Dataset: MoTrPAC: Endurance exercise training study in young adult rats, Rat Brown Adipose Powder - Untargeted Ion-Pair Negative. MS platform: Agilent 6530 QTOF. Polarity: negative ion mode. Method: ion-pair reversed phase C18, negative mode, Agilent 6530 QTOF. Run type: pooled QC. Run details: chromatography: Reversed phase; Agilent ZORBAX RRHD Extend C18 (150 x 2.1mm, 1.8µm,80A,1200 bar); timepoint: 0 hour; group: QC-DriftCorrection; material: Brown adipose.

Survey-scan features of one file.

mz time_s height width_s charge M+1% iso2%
1171.641 684 6.8e3 5 2 78 -
1182.633 684 6.5e3 5 2 96 -
999.318 684 4.5e3 8 1 55 20
1193.624 684 3.4e3 6 2 138 -
886.061 684 2.5e3 7 1 29 -
889.028 684 2.2e3 7 1 44 -
799.081 684 2.2e3 5 1 47 -
1084.291 684 2.0e3 8 1 32 30
399.321 685 6.5e3 8 1 30 -
981.020 686 4.8e3 11 1 39 -
339.300 686 3.5e3 7 1 25 -
402.296 687 5.8e3 7 1 21 -
1064.999 687 5.1e3 6 1 32 -
1149.977 687 3.3e3 6 1 29 -
415.212 688 2.2e3 5 - - -
549.168 689 2.5e3 6 1 51 -
719.905 689 2.3e3 19 - - -
866.122 689 2.1e3 5 1 38 -
915.075 690 7.7e3 6 1 29 12
1191.990 690 2.4e3 6 1 29 -
852.093 691 7.3e3 5 - - -
937.057 691 6.9e3 6 1 35 17
1022.034 691 5.6e3 6 1 25 23
1107.011 691 3.3e3 6 1 34 -
432.181 691 3.1e3 6 1 29 -
780.122 691 2.2e3 6 - - -
1055.346 692 2.7e3 6 - - -
366.265 693 9.9e3 7 1 27 -
231.943 693 3.8e3 33 - - -
369.239 693 2.6e3 6 1 16 -
637.287 695 2.5e3 6 - - -
818.012 696 5.4e3 8 2 74 -
866.156 696 4.0e3 8 1 39 17
634.928 696 2.3e3 18 - - -
1144.169 700 4.6e3 7 1 43 24
1166.151 700 2.4e3 6 1 46 26
477.184 701 6.4e3 5 - - -
168.989 701 5.1e3 6 - - -
357.312 701 3.9e3 8 1 29 -
560.591 701 2.9e3 7 2 47 -
343.260 701 2.6e3 6 - - -
316.921 703 6.4e3 35 - - -
784.149 705 8.1e3 7 1 36 12
756.184 707 3.3e3 6 1 27 -
201.023 708 9.7e3 6 1 18 -
465.227 708 2.3e3 4 - - -
725.117 709 6.7e3 8 2 56 -
485.334 709 2.3e3 10 - - -
822.134 710 3.3e3 7 1 46 -
259.001 710 2.5e3 13 - - -
486.876 712 6.5e3 29 - - -
571.853 713 6.9e3 25 - - -
401.898 714 5.6e3 31 - - -
826.786 715 5.0e3 22 - - -
996.743 715 3.1e3 22 - - -
656.831 716 5.8e3 29 - - -
244.986 716 5.2e3 9 - - -
911.764 716 3.8e3 26 - - -
357.312 716 3.4e3 7 1 27 -
180.990 716 2.5e3 11 - - -
1166.699 717 2.8e3 15 - - -
741.809 718 5.0e3 26 - - -
343.260 718 4.3e3 7 1 25 -
1081.722 718 2.4e3 24 - - -
143.991 720 2.6e3 11 - - -
387.025 720 2.2e3 7 - - -
1160.678 720 2.2e3 6 - - -
735.792 721 3.9e3 43 - - -
905.747 721 3.2e3 33 - - -
141.017 721 3.1e3 14 - - -
463.014 722 4.1e3 8 - - -
222.952 723 6.4e3 6 - - -
374.993 723 5.0e3 9 - - -
383.984 723 5.0e3 7 - - -
650.815 723 4.0e3 44 - - -
465.987 723 3.8e3 8 - - -
301.981 723 3.4e3 10 - - -
559.819 723 2.5e3 14 - - -
457.000 723 2.1e3 13 - - -
219.978 724 7.9e3 9 - - -
381.010 724 6.3e3 12 1 19 -
299.006 724 4.8e3 14 1 19 -
644.798 724 2.9e3 13 - - -
377.967 724 2.8e3 8 - - -
474.842 724 2.7e3 10 - - -
814.752 724 2.4e3 15 - - -
539.002 724 2.4e3 6 - - -
310.904 725 6.9e3 9 - - -
480.859 725 4.3e3 31 - - -
644.091 725 2.4e3 13 - - -
459.971 725 2.3e3 7 - - -
395.882 726 6.3e3 26 - - -
729.775 726 3.3e3 12 - - -
984.708 727 2.4e3 18 - - -
432.271 728 7.5e3 7 1 24 -
565.838 730 4.3e3 30 - - -
820.769 730 3.8e3 30 - - -
858.132 731 6.3e3 6 1 25 -
889.062 731 2.2e3 6 1 38 -
389.241 736 4.6e3 9 1 23 -
430.330 738 4.2e3 7 - - -
848.151 738 3.2e3 6 1 42 -
427.354 738 2.5e3 6 - - -
386.230 740 2.3e3 7 - - -
990.724 741 2.3e3 42 - - -
276.992 741 2.1e3 16 - - -
210.150 742 5.2e3 8 1 23 -
408.055 742 3.0e3 7 - - -
343.261 743 2.0e3 8 - - -
924.127 749 3.6e3 6 1 23 -
1009.106 749 3.5e3 6 1 20 -
872.148 749 3.3e3 7 1 34 -
1094.081 749 2.4e3 6 1 31 -
161.914 749 2.4e3 71 - - -
405.227 750 3.2e3 4 - - -
387.025 753 2.0e3 43 - - -
1075.702 756 2.4e3 46 - - -
479.024 756 2.2e3 12 - - -
451.025 759 2.3e3 21 - - -
597.246 760 4.8e3 6 1 24 -
599.261 760 4.5e3 6 1 33 -
760.480 760 4.0e3 4 1 36 -
510.254 760 2.7e3 6 - - -
484.376 760 2.5e3 6 1 40 -
682.224 760 2.4e3 6 - - -
455.050 760 2.1e3 11 - - -
684.238 760 2.0e3 7 - - -
454.051 761 3.5e3 5 - - -
908.206 762 2.0e3 7 - - -
483.025 763 2.3e3 21 1 35 -
525.281 764 2.5e3 4 1 33 -
481.019 764 2.4e3 20 - - -
463.021 765 2.5e3 52 - - -
543.037 765 2.0e3 10 - - -
507.030 766 2.3e3 17 - - -
343.260 766 2.1e3 15 - - -
497.025 767 2.3e3 18 - - -
409.009 767 2.2e3 20 - - -
517.025 767 2.1e3 16 - - -
405.017 770 2.1e3 40 - - -
657.037 770 2.0e3 10 - - -
437.024 771 3.5e3 27 - - -
471.026 771 2.6e3 19 - - -
447.024 771 2.5e3 26 - - -
525.029 771 2.4e3 24 - - -
431.024 771 2.4e3 47 - - -
561.035 771 2.3e3 16 - - -
445.016 771 2.3e3 14 - - -
864.181 772 1.0e4 6 1 40 15
581.018 772 2.4e3 13 - - -
555.024 772 2.0e3 9 - - -
886.163 773 3.2e3 8 1 37 -
485.016 773 2.7e3 34 - - -
425.339 773 2.6e3 7 - - -
483.007 773 2.5e3 17 - - -
641.028 773 2.3e3 6 - - -
495.023 774 2.7e3 17 - - -
449.021 774 2.5e3 34 - - -
431.288 774 2.3e3 8 - - -
421.010 774 2.3e3 37 - - -
685.044 774 2.1e3 7 - - -
513.025 775 3.1e3 49 - - -
391.005 775 2.9e3 28 - - -
473.016 775 2.9e3 23 - - -
605.039 775 2.8e3 12 - - -
673.039 775 2.5e3 13 - - -
451.027 775 2.4e3 11 - - -
517.015 775 2.3e3 9 - - -
703.032 775 2.2e3 15 - - -
483.040 775 2.2e3 6 - - -
400.244 776 2.6e3 5 - - -
593.026 777 2.7e3 10 - - -
435.014 777 2.4e3 40 - - -
543.033 778 3.2e3 14 - - -
387.021 778 2.3e3 22 - - -
461.020 778 2.2e3 18 - - -
647.040 778 2.2e3 20 - - -
777.054 778 2.2e3 12 - - -
487.024 779 3.6e3 23 1 34 -
455.015 779 3.5e3 53 - - -
515.026 779 3.4e3 13 - - -
469.026 779 3.3e3 44 - - -
423.011 779 3.1e3 33 - - -
465.020 779 2.6e3 46 - - -
447.016 779 2.3e3 19 - - -
675.030 780 2.7e3 6 - - -
721.034 780 2.7e3 10 1 41 -
467.017 780 2.6e3 33 - - -
550.020 780 2.6e3 45 - - -
445.016 780 2.3e3 11 - - -
493.029 780 2.2e3 15 - - -
558.328 781 6.1e3 6 1 33 -
428.276 781 4.1e3 9 - - -
481.022 781 2.9e3 19 - - -
473.009 782 3.8e3 36 - - -
529.023 782 3.0e3 6 1 48 -
441.005 782 2.8e3 24 - - -
525.024 782 2.7e3 16 - - -
381.010 782 2.5e3 16 - - -
521.026 782 2.2e3 32 - - -
555.354 782 2.2e3 4 - - -
417.012 782 2.2e3 21 - - -
487.018 783 4.4e3 28 - - -
497.020 783 3.1e3 40 - - -
408.999 783 2.5e3 26 - - -
437.018 783 2.5e3 16 - - -
546.031 783 2.1e3 14 - - -
783.051 784 2.8e3 14 - - -
771.033 784 2.7e3 18 - - -
459.008 784 2.2e3 6 - - -
519.026 785 3.6e3 29 - - -
509.024 785 3.2e3 32 - - -
503.025 785 2.5e3 8 - - -
343.260 785 2.4e3 9 - - -
817.037 785 2.4e3 11 - - -
628.039 785 2.2e3 16 - - -
588.032 785 2.2e3 22 - - -
401.338 786 4.5e3 5 - - -
529.028 786 3.5e3 30 - - -
605.031 786 3.1e3 10 - - -
491.018 786 2.7e3 23 - - -
493.025 786 2.5e3 6 - - -
553.033 786 2.5e3 21 - - -
560.037 786 2.0e3 35 - - -
143.108 787 5.2e3 5 - - -
332.183 787 3.3e3 5 - - -
801.040 787 2.9e3 16 - - -
227.129 787 2.7e3 9 - - -
501.020 787 2.7e3 21 - - -
439.009 787 2.6e3 30 - - -
405.012 787 2.0e3 21 - - -
251.096 788 6.8e3 5 - - -
385.271 788 4.6e3 7 1 29 -
645.028 788 3.8e3 18 - - -
557.029 788 3.4e3 30 1 52 -
501.027 788 3.3e3 31 - - -
496.274 788 3.2e3 6 - - -
415.014 788 2.6e3 12 - - -
479.026 788 2.5e3 18 - - -
564.024 788 2.1e3 11 - - -
582.024 788 2.0e3 24 - - -
413.010 788 2.0e3 17 - - -
575.032 789 4.0e3 18 - - -
533.027 789 3.5e3 23 - - -
525.032 789 2.8e3 13 - - -
461.012 789 2.8e3 24 - - -
826.027 789 2.1e3 26 - - -
537.024 790 4.4e3 17 - - -
498.289 790 4.0e3 6 - - -
597.035 790 3.7e3 7 - - -
481.016 790 2.8e3 14 - - -
453.013 790 2.7e3 29 - - -
574.027 790 2.2e3 25 - - -
535.021 791 3.4e3 40 - - -
573.031 791 3.2e3 25 - - -
549.026 791 3.2e3 26 - - -
541.025 791 3.1e3 27 - - -
375.179 791 3.0e3 5 - - -
499.022 791 3.0e3 41 - - -
827.049 791 2.5e3 10 - - -
644.039 791 2.4e3 12 - - -
558.327 791 2.1e3 4 - - -
378.154 792 6.1e3 5 - - -
565.025 792 4.2e3 22 - - -
533.018 792 3.5e3 5 - - -
521.017 792 3.0e3 21 - - -
507.020 792 2.8e3 34 - - -
795.037 792 2.7e3 18 - - -
453.005 792 2.7e3 27 - - -
632.023 792 2.4e3 19 - - -
401.006 792 2.1e3 59 - - -
569.030 793 4.4e3 23 - - -
517.017 793 3.0e3 39 - - -
527.027 793 2.8e3 35 - - -
534.027 793 2.6e3 22 - - -
708.044 793 2.0e3 4 - - -
451.011 794 2.5e3 18 - - -
853.042 794 2.4e3 18 - - -
847.050 794 2.2e3 19 - - -
519.021 795 4.3e3 26 - - -
621.039 795 4.1e3 21 - - -
511.023 795 3.0e3 48 - - -
803.038 795 2.9e3 24 - - -
813.046 795 2.8e3 15 - - -
433.013 795 2.5e3 32 - - -
479.016 795 2.5e3 15 - - -
459.014 795 2.4e3 11 - - -
863.054 795 2.3e3 61 - - -
883.055 795 2.0e3 21 - - -
505.015 796 4.6e3 37 - - -
503.018 796 3.2e3 21 - - -
634.038 796 2.4e3 14 - - -
532.022 796 2.1e3 36 - - -
903.046 796 2.1e3 13 - - -
615.035 796 4.3e3 14 - - -
579.031 796 4.2e3 29 - - -
549.019 796 4.2e3 18 - - -
735.040 796 4.1e3 25 - - -
545.026 796 3.7e3 24 - - -
571.028 796 3.3e3 23 - - -
527.021 796 3.1e3 12 - - -
821.050 796 2.8e3 13 - - -
457.011 796 2.5e3 14 - - -
537.019 797 4.5e3 23 - - -
627.032 797 4.3e3 32 - - -
801.049 797 3.9e3 39 - - -
531.018 797 3.5e3 32 - - -
819.052 797 3.4e3 8 - - -
483.015 797 2.9e3 27 - - -
592.033 797 2.6e3 40 - - -
469.013 797 2.4e3 13 - - -
435.008 797 2.1e3 9 - - -
484.254 797 2.1e3 4 - - -
741.040 798 4.9e3 61 - - -
637.035 798 4.5e3 23 - - -
623.035 798 4.4e3 26 1 52 -
547.023 798 3.9e3 25 - - -
561.029 798 3.8e3 29 - - -
559.028 798 3.7e3 47 - - -
529.020 798 3.7e3 13 - - -
936.236 798 3.2e3 6 - - -
459.004 798 2.8e3 27 - - -
477.013 798 2.7e3 33 - - -
594.032 798 2.6e3 54 - - -
568.019 798 2.6e3 23 - - -
867.050 798 2.5e3 28 - - -
576.032 798 2.3e3 23 - - -
750.049 798 2.2e3 22 - - -
551.019 799 4.5e3 25 - - -
563.025 799 4.3e3 47 - - -
495.015 799 3.8e3 16 - - -
785.043 799 3.8e3 24 - - -
914.196 799 3.7e3 7 - - -
525.018 799 3.6e3 26 - - -
533.023 799 3.4e3 7 - - -
603.031 799 3.3e3 35 - - -
837.054 799 3.2e3 20 - - -
543.021 799 3.1e3 25 - - -
849.050 799 2.8e3 29 - - -
841.044 799 2.8e3 23 - - -
463.007 799 2.6e3 34 - - -
441.003 799 2.5e3 17 - - -
601.324 799 2.3e3 5 - - -
616.041 799 2.3e3 21 - - -
445.007 799 2.2e3 14 - - -
734.041 799 2.1e3 26 - - -
879.066 799 2.1e3 20 - - -
578.034 799 2.1e3 34 - - -
555.016 800 4.9e3 47 1 37 62
591.027 800 4.2e3 58 - - -
609.031 800 4.1e3 46 - - -
861.059 800 2.6e3 40 - - -
580.033 800 2.4e3 25 - - -
381.000 800 2.2e3 20 - - -
548.018 800 2.2e3 7 - - -
895.057 800 2.2e3 30 - - -
704.050 800 2.1e3 6 - - -
601.028 801 6.2e3 48 - - -
583.029 801 5.4e3 37 - - -
581.023 801 4.8e3 54 1 49 -
571.023 801 3.9e3 9 - - -
635.034 801 3.9e3 38 - - -
551.025 801 3.8e3 22 - - -
652.029 801 2.8e3 13 - - -
433.006 801 2.1e3 18 - - -
887.059 801 2.1e3 46 - - -
358.199 801 2.1e3 10 - - -
443.008 801 2.1e3 23 - - -
419.001 801 2.0e3 24 - - -
615.027 802 5.1e3 49 - - -
691.036 802 5.1e3 40 - - -
657.036 802 5.0e3 45 1 52 -
623.027 802 4.8e3 13 - - -
653.036 802 4.1e3 42 - - -
577.026 802 3.7e3 62 - - -
614.031 802 3.1e3 45 - - -
491.011 802 3.1e3 27 - - -
847.045 802 2.8e3 9 - - -
851.060 802 2.8e3 25 - - -
499.015 802 2.7e3 37 - - -
503.011 802 2.7e3 29 - - -
845.049 802 2.6e3 22 - - -
508.252 802 2.4e3 4 - - -
564.030 802 2.4e3 17 - - -
759.040 803 4.7e3 51 - - -
595.026 803 4.5e3 56 1 57 -
639.035 803 4.4e3 48 - - -
771.043 803 3.8e3 22 - - -
797.048 803 3.7e3 27 - - -
561.022 803 3.6e3 27 - - -
575.022 803 3.6e3 36 - - -
493.006 803 3.2e3 17 - - -
541.013 803 3.2e3 14 - - -
819.048 803 3.0e3 51 - - -
831.049 803 2.7e3 25 - - -
495.010 803 2.7e3 8 - - -
610.034 803 2.5e3 54 - - -
865.059 803 2.4e3 47 - - -
778.043 803 2.3e3 12 - - -
682.032 803 2.2e3 24 - - -
